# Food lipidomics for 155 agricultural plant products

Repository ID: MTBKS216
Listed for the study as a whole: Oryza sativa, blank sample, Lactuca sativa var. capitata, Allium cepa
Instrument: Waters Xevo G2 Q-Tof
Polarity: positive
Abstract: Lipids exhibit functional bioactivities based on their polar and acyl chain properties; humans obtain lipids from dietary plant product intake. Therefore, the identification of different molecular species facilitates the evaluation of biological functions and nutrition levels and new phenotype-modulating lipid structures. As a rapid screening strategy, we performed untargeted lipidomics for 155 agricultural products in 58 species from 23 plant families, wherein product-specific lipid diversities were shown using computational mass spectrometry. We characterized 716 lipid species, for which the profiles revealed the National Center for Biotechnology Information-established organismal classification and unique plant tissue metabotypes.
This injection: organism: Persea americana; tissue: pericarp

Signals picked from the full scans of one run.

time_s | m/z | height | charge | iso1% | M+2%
681 | 519.2862 | 4.7e2 | - | - | -
681 | 392.2910 | 1.4e3 | - | - | -
681 | 1008.9274 | 1.2e3 | - | - | -
681 | 327.0811 | 7.3e2 | - | - | -
681 | 981.8989 | 5.0e2 | - | - | -
681 | 1008.8653 | 4.4e2 | - | - | -
681 | 450.3593 | 9.8e2 | - | - | -
681 | 449.3352 | 5.3e2 | - | - | -
682 | 309.2229 | 5.0e2 | - | - | -
682 | 1044.9839 | 1.8e3 | 1 | 44 | -
682 | 1005.9429 | 1.2e3 | - | - | -
682 | 849.7644 | 9.2e2 | - | - | -
682 | 441.2910 | 7.2e2 | - | - | -
683 | 251.1891 | 5.0e2 | - | - | -
683 | 1016.9615 | 4.6e2 | - | - | -
683 | 1043.9738 | 1.5e3 | - | - | -
683 | 478.3729 | 1.1e3 | - | - | -
683 | 1008.9054 | 1.0e3 | 1 | 36 | 18
684 | 421.3293 | 4.4e2 | - | - | -
684 | 824.7757 | 5.6e2 | - | - | -
684 | 1023.8525 | 4.5e2 | - | - | -
684 | 1044.9714 | 1.5e3 | - | - | -
685 | 850.7769 | 8.0e2 | - | - | -
685 | 441.3003 | 7.8e2 | - | - | -
685 | 413.2639 | 6.1e2 | - | - | -
685 | 1008.8858 | 5.7e2 | - | - | -
685 | 405.2568 | 4.5e2 | - | - | -
685 | 149.9315 | 1.8e3 | - | - | -
685 | 392.2872 | 1.7e3 | - | - | -
685 | 874.7747 | 6.9e2 | - | - | -
685 | 129.0618 | 4.5e2 | - | - | -
685 | 118.0833 | 9.2e2 | - | - | -
685 | 171.1456 | 7.8e2 | - | - | -
685 | 444.4056 | 4.7e2 | - | - | -
686 | 188.9568 | 1.4e3 | - | - | -
686 | 1040.9384 | 1.0e3 | - | - | -
686 | 874.7866 | 9.8e2 | - | - | -
686 | 782.7181 | 4.3e2 | - | - | -
686 | 279.1589 | 9.6e2 | - | - | -
686 | 1044.9888 | 8.4e2 | - | - | -
686 | 850.7683 | 5.4e2 | - | - | -
686 | 102.0930 | 4.8e2 | - | - | -
686 | 492.3643 | 4.4e2 | - | - | -
686 | 1044.9489 | 4.3e2 | - | - | -
686 | 449.3373 | 4.8e2 | - | - | -
686 | 1008.9140 | 4.5e2 | - | - | -
687 | 517.2939 | 9.5e2 | - | - | -
687 | 976.9425 | 6.9e2 | - | - | -
687 | 151.0961 | 6.1e2 | - | - | -
687 | 478.3914 | 5.3e2 | - | - | -
687 | 384.3531 | 5.1e2 | - | - | -
687 | 1046.0008 | 4.7e2 | - | - | -
687 | 477.3666 | 8.3e2 | - | - | -
687 | 433.3320 | 6.3e2 | - | - | -
687 | 127.1119 | 4.4e2 | - | - | -
687 | 519.2970 | 8.5e2 | - | - | -
687 | 1028.9527 | 6.0e2 | - | - | -
687 | 338.3436 | 4.4e2 | - | - | -
688 | 413.2551 | 4.8e2 | - | - | -
688 | 517.3007 | 4.8e2 | - | - | -
688 | 1004.9348 | 6.4e2 | 1 | 51 | -
688 | 1194.1002 | 4.8e2 | - | - | -
689 | 279.1574 | 6.9e2 | - | - | -
689 | 1008.9055 | 6.1e2 | - | - | -
689 | 822.7551 | 5.5e2 | - | - | -
689 | 116.1072 | 7.3e2 | - | - | -
689 | 400.3504 | 5.6e2 | - | - | -
689 | 229.1967 | 5.3e2 | - | - | -
689 | 852.8051 | 4.6e2 | - | - | -
689 | 876.8185 | 6.1e2 | - | - | -
690 | 226.1765 | 7.4e2 | - | - | -
690 | 195.1282 | 4.7e2 | - | - | -
690 | 102.0904 | 5.8e2 | - | - | -
690 | 267.1457 | 5.8e2 | - | - | -
690 | 111.0922 | 5.1e2 | - | - | -
690 | 190.9580 | 1.5e3 | - | - | -
690 | 111.0953 | 4.3e2 | - | - | -
691 | 1029.9610 | 2.0e3 | - | - | -
691 | 279.1536 | 6.3e2 | - | - | -
691 | 822.7410 | 5.4e2 | - | - | -
691 | 478.3803 | 8.6e2 | - | - | -
691 | 519.2962 | 4.7e2 | - | - | -
691 | 195.1217 | 4.7e2 | - | - | -
691 | 820.7378 | 4.5e2 | - | - | -
692 | 171.1499 | 9.7e2 | - | - | -
692 | 1071.0012 | 5.8e2 | - | - | -
692 | 418.2425 | 5.3e2 | - | - | -
692 | 1194.1127 | 1.3e3 | - | - | -
692 | 1030.9645 | 9.0e2 | - | - | -
692 | 848.7724 | 8.1e2 | 1 | 69 | -
692 | 875.7818 | 7.2e2 | - | - | -
692 | 877.8037 | 6.7e2 | 1 | 68 | -
692 | 413.2647 | 6.0e2 | - | - | -
692 | 903.8216 | 5.1e2 | - | - | -
692 | 517.2840 | 4.6e2 | - | - | -
692 | 1193.1107 | 1.1e3 | - | - | -
692 | 124.0736 | 5.4e2 | - | - | -
692 | 293.1791 | 4.4e2 | - | - | -
692 | 420.3195 | 2.4e3 | - | - | -
692 | 416.3695 | 7.2e2 | - | - | -
